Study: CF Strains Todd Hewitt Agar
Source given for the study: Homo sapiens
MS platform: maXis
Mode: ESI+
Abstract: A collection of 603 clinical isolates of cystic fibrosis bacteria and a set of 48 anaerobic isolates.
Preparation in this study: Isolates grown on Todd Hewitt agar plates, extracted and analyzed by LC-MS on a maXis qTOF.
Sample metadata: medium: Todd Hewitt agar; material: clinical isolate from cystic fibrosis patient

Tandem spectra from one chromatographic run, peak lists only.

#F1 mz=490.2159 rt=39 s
>25% at m/z 189.0862	203.1025	217.0826.
<25% at m/z 110.0728	129.0649	141.0673	147.0788	169.0971	183.1142	190.1011	211.1094	216.0715	218.0854	224.1076	226.0821	227.0665	244.0927	245.0964	258.1853	272.0866	280.1131	316.1649.

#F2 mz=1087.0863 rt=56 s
>25% at m/z 922.0133.
<25% at m/z 120.0793	166.0845	272.1614	583.1686	599.2154	758.1807	798.9575	844.2181	922.2394	923.0213.

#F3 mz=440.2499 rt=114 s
>25% at m/z 147.0779	244.1296.
<25% at m/z 121.0691	130.0477	136.8273	157.0771	165.0717	169.1345	184.0056	187.0820	197.1285	198.1060	202.1174	213.0855	226.1147	227.1011	230.1148	245.1352	326.0925	339.1657	403.1477	412.1047.

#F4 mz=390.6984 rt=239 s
>25% at m/z 108.0608	115.0944	116.0703	120.0784	143.1196	167.1005	171.1132	183.1083	188.0778	198.0706	200.1267	217.1343	227.1017	229.1530	235.1099	239.0984	245.1279	257.1202	267.1073	344.1795	382.1692	383.1801.

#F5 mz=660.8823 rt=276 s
>25% at m/z 227.1021	296.1965	344.1804	345.1857	583.3204.
<25% at m/z 116.0735	169.1318	197.1282	229.1213	244.1343	247.1289	295.1912	295.6903	342.1856	346.1880	360.1867	395.2658	396.2669	425.7683	489.3001	555.3329	584.3229.

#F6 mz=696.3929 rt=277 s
>25% at m/z 200.1381	228.1334	245.1127	583.3243.
<25% at m/z 215.1377	227.0990	229.1563	230.1351	246.1199	342.1775	360.1916	368.7044	373.1727	455.2076	455.2620	467.7770	472.2934	486.2690	584.3276	586.3264	638.3546	682.3875.

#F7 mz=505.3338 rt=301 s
>25% at m/z 505.3352.
<25% at m/z 110.0702	120.0782	129.1033	150.0932	178.9923	181.1097	186.1178	187.9774	206.0479	266.1287	296.1703	305.9312	309.1070	326.9549	339.9499	354.7053	363.1867	366.6500	413.9565	426.2448	477.3299.

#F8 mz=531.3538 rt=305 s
>25% at m/z 133.1049	235.1191	531.3572.
<25% at m/z 46.9058	111.1266	129.9814	138.0652	145.1041	179.0751	186.8727	218.0898	228.9849	236.1098	240.8362	263.2184	284.1470	294.0910	322.1779	343.2386	346.1691	382.0190	458.3290.

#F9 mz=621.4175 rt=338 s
>25% at m/z 621.4152.
<25% at m/z 101.0033	110.0707	146.0586	161.0258	204.0043	238.0674	240.9252	244.1264	254.1922	310.8501	335.1182	343.7025	394.6992	397.1794	436.2515	457.5309	473.9572	493.2922	520.2659	538.0537	600.9882.

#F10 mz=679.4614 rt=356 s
>25% at m/z 679.4591.
<25% at m/z 84.0559	149.0190	175.0306	176.0605	283.1659	287.1202	296.8827	297.2562	309.2471	337.9446	365.2510	403.0168	409.1578	427.1445	454.1836	456.8341	470.8983	491.0081	515.0062	566.7815	655.2565.

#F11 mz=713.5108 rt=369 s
>25% at m/z 299.3055	300.3107.
<25% at m/z 78.9100	83.0873	91.0522	237.7548	244.7917	282.2800	283.2788	299.2645	299.3511	301.3120	303.1043	319.0809	340.1224	417.1623	437.1918	459.4679	502.2826	531.2327	557.1398	567.0038.

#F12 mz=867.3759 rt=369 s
>25% at m/z 453.1679	454.1700.
<25% at m/z 244.0489	355.7059	437.1942	452.7304	452.9767	453.2810	455.1696	455.2218	456.1736	457.0677	587.2614	825.0544.

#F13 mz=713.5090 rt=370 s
>25% at m/z 282.2779	299.3065.
<25% at m/z 94.9417	190.9270	218.1541	228.2332	234.1787	282.9048	283.2838	283.3195	284.2806	285.3508	300.3078	353.2018	381.0477	437.1925	445.0310	493.1352	533.1125	578.0814	608.0309	699.1862.

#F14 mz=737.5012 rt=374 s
>25% at m/z 323.2993	437.1903	438.1951	737.4996.
<25% at m/z 86.0945	173.1128	185.1236	204.0889	242.1883	295.2125	333.1441	337.2275	371.2809	439.1982	439.2479	478.1760	496.2224	566.5429	572.8058	591.0665	607.0004	648.1444.

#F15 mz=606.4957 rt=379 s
>25% at m/z 294.1823	335.3024.
<25% at m/z 129.1078	193.0534	216.8641	287.1637	293.0041	293.1674	310.1844	321.2788	329.9451	330.7111	335.3572	335.8280	336.3014	338.9280	341.0576	356.0206	440.9808	461.0582	477.0867	519.1915.

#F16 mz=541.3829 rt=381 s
>25% at m/z 270.1885	271.1912	272.2015	273.2057.
<25% at m/z 49.9573	133.0658	184.0760	200.1498	258.7448	284.9482	292.0353	296.8894	311.0745	319.1128	325.3360	332.0322	342.9070	352.9256	357.1545	373.1076	394.1742	498.2054.

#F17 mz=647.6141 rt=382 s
>25% at m/z 335.3043	336.3058.
<25% at m/z 97.0666	139.9728	184.0730	185.1589	223.0463	261.0262	266.1221	292.7964	293.0652	298.1578	323.2521	326.0352	335.2397	337.3158	391.2310	466.2331	499.2835	593.2784	597.9019	645.3410.

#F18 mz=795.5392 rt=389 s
>25% at m/z 795.5457.
<25% at m/z 86.0964	151.0076	313.3179	338.9930	346.9856	349.9692	385.0540	413.0499	447.1753	461.1936	508.0489	571.9877	572.7487	620.6774	622.4417	671.1134	675.7976	693.1682	696.0392	735.4334	760.9947.

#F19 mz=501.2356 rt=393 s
>25% at m/z 335.1534	353.1623	409.1893	410.1986.
<25% at m/z 98.0662	123.0790	137.0858	149.0068	188.0702	208.0590	263.0699	301.1485	308.1259	317.1432	323.1668	336.1547	337.1535	350.0038	352.7203	380.8966	400.3035	409.2441.

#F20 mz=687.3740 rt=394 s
>25% at m/z 409.1854	410.1908.
<25% at m/z 111.0195	217.1217	226.1446	277.1199	285.2332	293.1979	317.1481	318.1330	335.1513	335.2307	339.1489	349.2711	353.1598	354.1649	371.3659	375.1296	401.1187	412.7397	531.0396	569.0735.

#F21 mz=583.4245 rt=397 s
>25% at m/z 286.2155	298.2166.
<25% at m/z 110.9546	140.9505	143.1135	220.1875	227.0842	243.1302	249.9972	272.0175	284.1966	287.9860	293.0073	298.1165	300.2277	301.8626	306.0562	311.2494	335.0268	341.1051	449.1963	489.2512.

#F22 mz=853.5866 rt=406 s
>25% at m/z 853.5883.
<25% at m/z 117.0935	120.0782	166.9827	247.0391	323.1809	371.2282	381.0862	414.8427	453.8940	463.5117	504.1507	531.0353	558.7452	633.8477	669.0364	678.3807	724.0135	768.6990	777.4536	814.3538	835.5189.

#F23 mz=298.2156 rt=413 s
>25% at m/z 159.0664	172.0774	173.0803	184.0751	185.0789	210.0922	296.2029	298.2144.
<25% at m/z 93.1182	119.0849	143.0067	146.0579	158.0570	160.0728	161.0814	174.9859	183.0674	184.1137	196.0738	197.0831	199.0923	200.1083.

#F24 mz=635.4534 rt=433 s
>25% at m/z 319.1950	337.2055	355.2167.
<25% at m/z 151.1325	219.1769	231.0919	242.2851	321.1931	321.2445	323.2484	333.1535	337.0201	338.2125	340.1768	341.1979	341.3503	353.1655	356.2151	373.2157	593.0749	599.4435	635.4496.

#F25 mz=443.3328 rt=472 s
>25% at m/z 443.3309.
<25% at m/z 102.0910	115.0136	129.9585	137.1392	172.9929	181.1236	182.1256	196.9787	199.1385	253.1915	261.1997	283.2597	299.0819	340.3217	341.3146	389.0637	399.2458	425.3586	440.4090	441.3231	441.4526.

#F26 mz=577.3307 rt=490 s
>25% at m/z 379.1699.
<25% at m/z 104.9925	135.0799	149.0141	177.1648	192.8797	215.1071	261.1427	262.1358	356.2912	369.2664	377.2393	380.1752	381.0365	381.1820	389.2614	406.2238	407.2028	408.2018	484.2523	575.4191	577.3273.

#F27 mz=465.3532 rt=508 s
>25% at m/z 311.2942	368.3510	369.3508	465.3532.
<25% at m/z 85.0631	102.1131	128.1158	133.9891	135.0105	147.1103	161.1872	173.1394	176.0656	190.2464	312.2953	328.3239	353.2167	354.1027	360.3622	372.8117	394.3633	463.3489.

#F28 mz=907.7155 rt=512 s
>25% at m/z 465.3558.
<25% at m/z 109.1029	115.0711	244.1386	268.2407	429.1675	465.4325	466.3601	468.3678	469.0659	565.7115	593.3365	611.3880	627.4174	635.9961	664.2779	679.4302	682.4144	758.0488	904.5485	905.3683	905.4634.

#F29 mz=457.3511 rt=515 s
>25% at m/z 457.3491.
<25% at m/z 99.0827	121.1001	179.0644	184.8917	232.9396	255.0585	271.1533	277.2132	291.1937	323.1742	326.0179	352.3622	355.2789	378.1125	412.2884	437.4070	455.2822.

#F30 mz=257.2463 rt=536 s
>25% at m/z 147.0724	175.0630.
<25% at m/z 85.9473	94.0971	104.0467	130.0651	132.0884	146.0589	148.0691	149.0820	156.8855	161.0446	167.0752	172.0712	176.0735	186.0584	187.0580	188.0724	190.0847	198.0880	200.1076	224.1315.

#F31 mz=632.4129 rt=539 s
>25% at m/z 572.4023	632.4109.
<25% at m/z 80.9502	159.0667	185.1968	228.9695	247.1078	251.1821	265.1567	301.2134	328.1565	348.1410	355.1584	440.3047	446.2815	460.2672	464.2565	520.2875	522.2807	573.3862	629.4052	629.5507.

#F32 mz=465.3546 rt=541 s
>25% at m/z 465.3557.
<25% at m/z 101.0595	123.1123	145.1090	149.0955	149.1332	163.1495	171.0795	180.9823	181.0812	190.1673	243.9530	255.0840	281.2527	321.7180	349.2758	353.2296	354.2344	355.0768	424.2943	425.2612	463.3441.

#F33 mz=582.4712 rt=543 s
>25% at m/z 311.2968	327.2282	368.3510	394.3651	421.2559	582.4752.
<25% at m/z 87.0438	102.0912	123.1217	128.1273	192.9074	267.1160	309.1390	325.2144	328.2343	336.7181	369.3576	370.3644	409.2564	410.2163	517.3370	522.3226.

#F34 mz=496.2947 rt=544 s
>25% at m/z 496.2949.
<25% at m/z 90.9763	111.1118	140.0647	171.0168	176.0603	183.0632	203.1165	208.1736	212.2374	231.1768	238.9080	242.2076	258.1566	281.1855	311.2918	312.9811	364.1839	405.9310	450.4025	491.5144	494.5468.

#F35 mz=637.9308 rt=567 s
>25% at m/z 81.0700	87.0431	99.0805	117.0929	145.0865	162.0539	203.1293	251.0953	260.1948	261.1767	316.2174	351.2240	373.1375	424.7229	465.3317	475.2946	515.4697	554.3876	574.3348	635.3692	635.4185	636.4161.

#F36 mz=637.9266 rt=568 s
>25% at m/z 87.0431	99.0151	137.1343	203.1234	204.1302	232.1294	295.1102	312.8257	337.1657	352.2267	358.8199	381.1867	466.7949	502.6823	515.3143	598.9660	617.4135	626.4460	634.4136	635.3690	635.4247	636.4084.

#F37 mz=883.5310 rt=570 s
>25% at m/z 883.5300.
<25% at m/z 157.0820	184.0731	184.1026	191.9059	219.1062	282.8376	410.9966	467.3581	471.2425	472.2312	474.1642	529.3137	547.6337	577.5074	599.2098	628.5031	639.2955	676.3673	677.5310	723.8201	788.5003.

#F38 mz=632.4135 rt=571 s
>25% at m/z 572.3934	632.4111.
<25% at m/z 69.8880	181.9527	233.1792	247.1140	249.1274	266.1407	267.1391	293.1779	295.2165	308.1466	319.1266	328.1096	340.2430	362.1871	368.7884	388.9538	521.3179	573.3990	630.3986	630.4636.

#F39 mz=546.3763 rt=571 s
>25% at m/z 546.3719.
<25% at m/z 123.0524	135.1074	136.0889	137.0612	155.0648	183.0667	184.8904	185.0863	195.9811	201.0760	220.0956	227.0693	231.2129	313.2448	317.1693	341.2484	354.9710	434.2535	435.2547	490.3078	544.3639.

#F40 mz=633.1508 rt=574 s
>25% at m/z 293.1703	355.0717	357.0689	631.3922	633.1421.
<25% at m/z 124.0467	161.1366	162.9129	167.0750	223.0640	266.1405	286.0132	301.0666	302.0508	308.1489	343.2636	356.0700	358.0760	359.0356	420.8033	482.4594	572.3813.

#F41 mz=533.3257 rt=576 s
>25% at m/z 80.9468	115.0372	164.0061	187.1472	235.0468	247.0206	281.2990	282.2804	291.0850	305.9837	347.1391	387.7243	403.2077	404.2015	406.6926	407.2099	413.3100	441.2526	459.2609	460.2702	462.2479	533.3233.

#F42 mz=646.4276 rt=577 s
>25% at m/z 280.1500	459.2657	586.4006	646.4293.
<25% at m/z 133.8926	205.0904	223.0967	234.1455	262.1408	281.1571	284.8140	362.1585	382.2246	475.2882	477.0220	534.2998	537.2721	587.4067	590.2326	590.4016	643.4282	643.9174.

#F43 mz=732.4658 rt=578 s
>25% at m/z 732.4646.
<25% at m/z 136.0825	163.1111	190.9160	229.1411	233.1743	301.8179	307.1706	321.1969	346.1665	370.1871	419.2393	478.2686	563.3031	591.5398	673.4617	712.4073	718.9249	728.5029	728.7068	729.5031	730.5432.

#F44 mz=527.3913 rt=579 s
>25% at m/z 527.3921.
<25% at m/z 89.0619	122.9466	130.1626	145.1015	165.0974	184.8894	213.0838	243.1273	259.8874	269.1859	311.2988	313.3047	323.1880	357.1956	376.3051	409.3143	467.2684	478.1729	493.3892	525.2874	525.5187.

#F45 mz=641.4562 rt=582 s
>25% at m/z 216.1392	234.1458	253.1445	278.1379	280.1525	298.1618	477.3187	478.3170	639.4362	641.4541.
<25% at m/z 188.1447	189.1278	260.1290	260.1745	356.0843	362.1531	365.1935	473.2619	497.2944	579.4031	584.3906	638.4552.

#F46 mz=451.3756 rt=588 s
>25% at m/z 301.1397	413.2651	414.2689.
<25% at m/z 134.1011	136.1110	150.0942	155.1052	165.0105	168.1329	171.0090	182.1189	189.0169	192.0989	210.1109	210.1457	248.7699	301.1792	302.1425	395.2757	413.3136	413.3539	451.3712.

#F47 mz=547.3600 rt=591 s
>25% at m/z 157.0835	413.2655.
<25% at m/z 132.0586	133.0702	153.1284	153.1505	157.8829	158.0894	189.0143	203.0710	203.1305	208.9601	209.1842	236.9918	238.1163	301.1420	383.1925	404.3062	414.2717	422.2687	497.8365	545.3650.

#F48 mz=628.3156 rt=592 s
>25% at m/z 497.2789	498.2765.
<25% at m/z 119.0845	135.0772	158.1251	173.1077	237.1476	242.2839	264.2829	356.1775	375.2408	383.3359	413.2575	414.2955	441.2164	442.2179	467.2159	467.3058	475.2856	625.7397	626.4111	628.3196.

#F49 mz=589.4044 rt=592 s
>25% at m/z 199.1312	413.2659.
<25% at m/z 96.0819	134.0165	197.1151	200.1345	271.1785	275.1936	281.1382	285.8475	327.3246	336.2282	342.2990	407.6702	413.0179	414.2646	415.2726	420.1018	459.3289	497.2820	498.2763	524.7086.

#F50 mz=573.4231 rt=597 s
>25% at m/z 248.0937	331.2371	461.2979	573.4215.
<25% at m/z 147.0453	185.1158	200.9466	210.1143	211.0980	219.0449	220.1367	247.1068	248.1254	249.0901	317.1715	337.2214	349.1818	407.3262	460.2628	501.4498	570.2510	571.4253.

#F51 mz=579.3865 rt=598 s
>25% at m/z 579.3861.
<25% at m/z 102.0891	130.0470	176.0605	193.0840	219.9402	242.2925	320.0155	323.1597	323.2438	342.7930	350.8151	376.3979	433.2094	436.2268	466.8950	467.2573	505.3882	531.4435	535.3955	576.8829	577.3679.

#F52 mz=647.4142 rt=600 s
>25% at m/z 263.1260	587.3836	647.4150.
<25% at m/z 80.9502	89.1107	125.0962	145.8879	176.0681	217.1164	227.1112	235.1334	278.1335	281.1441	301.7867	304.1256	324.1570	422.8735	433.8214	475.2682	538.3368	559.4594	629.2213.

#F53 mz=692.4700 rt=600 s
>25% at m/z 632.4520	633.4523	689.5122	690.5187	692.4675.
<25% at m/z 105.9778	115.0285	120.9751	228.0859	267.1186	284.1494	309.2886	348.1649	352.7982	387.2306	431.0640	551.4998	559.2054	577.3882	581.3453	610.4684	631.4272.

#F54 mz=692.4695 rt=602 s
>25% at m/z 632.4477	689.5147	692.4694.
<25% at m/z 87.0475	117.0931	137.1299	228.1005	239.2589	275.1843	284.1486	288.1955	342.7780	482.9316	498.3426	551.4961	576.0806	610.2977	610.4585	610.4658	633.4559	636.5031	690.5336.

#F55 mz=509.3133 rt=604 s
>25% at m/z 509.3112.
<25% at m/z 138.9283	140.0694	140.9570	161.0208	163.0401	187.8957	236.9829	265.1407	278.1139	283.2591	286.9887	287.1841	297.8767	319.3471	365.2204	370.3662	408.2654	422.7881	465.3240	489.8104	506.3593.

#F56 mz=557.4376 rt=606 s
>25% at m/z 557.4394.
<25% at m/z 97.0666	98.9242	107.9659	135.0311	154.1335	176.0681	199.1664	210.9994	226.9486	237.1356	270.8385	293.1400	309.1871	350.8033	373.9907	408.7148	441.2810	457.2812	513.3664	555.3811	555.4343.

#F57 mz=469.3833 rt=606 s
>25% at m/z 469.3870.
<25% at m/z 107.9642	123.1141	184.8938	196.1536	200.9575	235.1286	237.1325	250.0789	252.8720	273.0348	289.2153	300.3517	337.9257	349.2561	355.0795	398.3047	423.3313	447.2098	466.3058	466.3527	467.3668.

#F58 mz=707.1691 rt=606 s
>25% at m/z 707.1657.
<25% at m/z 90.9819	172.0293	176.0390	181.8600	207.0334	223.0618	225.0547	225.0786	226.0399	299.0641	344.7791	357.0650	359.0499	360.0273	361.0279	371.0945	540.2501	563.5054	625.0046	701.4424	703.4551.

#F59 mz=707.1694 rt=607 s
>25% at m/z 301.0603	355.0646	707.1675.
<25% at m/z 117.0909	134.9850	151.0417	167.9088	175.1436	223.0643	241.0981	285.0232	286.0042	288.0132	300.0591	356.0685	357.0656	359.0644	361.0246	373.1031	429.0911	430.0937	705.4005.

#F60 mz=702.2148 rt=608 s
>25% at m/z 223.0635	224.0625	227.0365	281.0531	285.0097	286.0089	299.0608	300.0636	355.0690	356.0676	359.0271	371.0982	429.0877.
<25% at m/z 149.0482	167.0549	225.0396	284.0527	297.0862	357.0646	360.0357	372.1072	445.1161.
